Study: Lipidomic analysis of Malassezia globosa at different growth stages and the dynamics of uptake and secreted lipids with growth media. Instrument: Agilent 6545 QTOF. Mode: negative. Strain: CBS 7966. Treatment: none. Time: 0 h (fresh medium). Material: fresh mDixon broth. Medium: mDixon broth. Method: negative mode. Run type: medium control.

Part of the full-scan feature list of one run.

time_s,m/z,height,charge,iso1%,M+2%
824,102.005,9.7e2,-,-,-
825,104.997,1.8e3,-,-,-
827,149.004,1.4e3,-,-,-
827,202.998,9.8e2,-,-,-
828,582.514,1.7e3,1,43,-
828,231.013,1.4e3,-,-,-
829,247.025,1.6e3,-,-,-
829,219.012,9.9e2,-,-,-
830,175.874,1.1e3,-,-,-
830,118.001,9.6e2,-,-,-
831,248.024,1.7e3,-,-,-
831,1029.875,2.0e3,1,35,-
831,1095.857,1.4e3,1,58,-
831,177.001,1.1e3,-,-,-
833,129.021,2.1e3,-,-,-
834,1007.900,1.4e3,1,74,-
834,193.012,1.2e3,-,-,-
835,161.004,1.4e3,-,-,-
835,116.928,1.1e3,-,-,-
836,284.269,1.1e3,-,-,-
836,123.902,1.5e3,-,-,-
837,501.309,1.1e3,-,-,-
838,235.023,1.4e3,-,-,-
838,103.002,2.6e3,-,-,-
838,459.316,1.1e3,-,-,-
838,443.351,1.0e3,-,-,-
839,265.149,9.8e2,-,-,-
839,207.010,1.2e3,-,-,-
839,746.615,1.2e3,-,-,-
840,206.015,1.2e3,-,-,-
842,529.321,1.1e3,-,-,-
843,170.833,1.4e3,-,-,-
843,104.001,1.3e3,-,-,-
844,255.233,1.0e3,-,-,-
845,337.206,1.1e3,-,-,-
845,191.016,2.1e3,-,-,-
846,139.007,1.1e3,-,-,-
846,156.014,1.3e3,-,-,-
846,274.020,1.1e3,-,-,-
847,473.312,1.0e3,-,-,-
847,132.868,1.8e3,-,-,-
848,176.020,1.0e3,-,-,-
848,560.479,2.7e3,-,-,-
848,983.993,1.0e3,-,-,-
850,134.895,9.9e2,-,-,-
850,104.021,1.0e3,-,-,-
850,607.461,2.9e3,1,52,-
850,729.617,1.2e3,-,-,-
850,177.002,9.7e2,-,-,-
851,128.999,1.3e3,-,-,-
851,281.249,1.1e3,-,-,-
854,219.028,1.5e3,-,-,-
854,189.022,9.9e2,-,-,-
855,132.013,1.7e3,-,-,-
855,160.008,1.1e3,-,-,-
857,415.323,1.0e3,-,-,-
858,175.021,1.8e3,-,-,-
859,170.833,1.3e3,-,-,-
859,532.317,1.0e3,-,-,-
861,129.021,2.3e3,-,-,-
861,231.015,1.2e3,-,-,-
861,657.549,1.9e3,-,-,-
862,172.830,1.1e3,-,-,-
862,805.986,9.7e2,-,-,-
862,104.001,9.7e2,-,-,-
863,658.552,1.4e3,-,-,-
863,501.312,1.0e3,-,-,-
863,129.001,1.4e3,-,-,-
864,221.025,9.7e2,-,-,-
865,417.323,2.0e3,-,-,-
865,128.998,1.3e3,-,-,-
865,246.065,1.2e3,-,-,-
866,231.015,1.1e3,-,-,-
867,559.475,2.6e3,1,56,-
867,487.351,1.2e3,-,-,-
867,429.303,1.2e3,-,-,-
869,459.315,1.2e3,-,-,-
869,160.009,1.2e3,-,-,-
869,415.323,1.1e3,-,-,-
869,557.333,1.1e3,-,-,-
870,219.049,1.5e3,-,-,-
870,112.007,1.4e3,-,-,-
870,173.010,1.4e3,-,-,-
871,1082.247,1.1e3,-,-,-
872,1079.247,2.0e3,1,90,79
872,1108.261,1.1e3,-,-,-
872,462.313,1.0e3,-,-,-
872,129.001,1.0e3,-,-,-
873,233.029,9.9e2,-,-,-
874,239.060,1.5e3,-,-,-
874,165.041,1.1e3,-,-,-
874,1168.263,1.1e3,1,100,55
876,160.008,1.0e3,-,-,-
879,186.007,2.5e3,-,-,-
879,168.836,1.1e3,-,-,-
880,220.027,1.1e3,-,-,-
880,1033.259,1.7e3,1,94,63
881,104.997,2.3e3,-,-,-
882,246.027,1.2e3,-,-,-
882,128.999,1.1e3,-,-,-
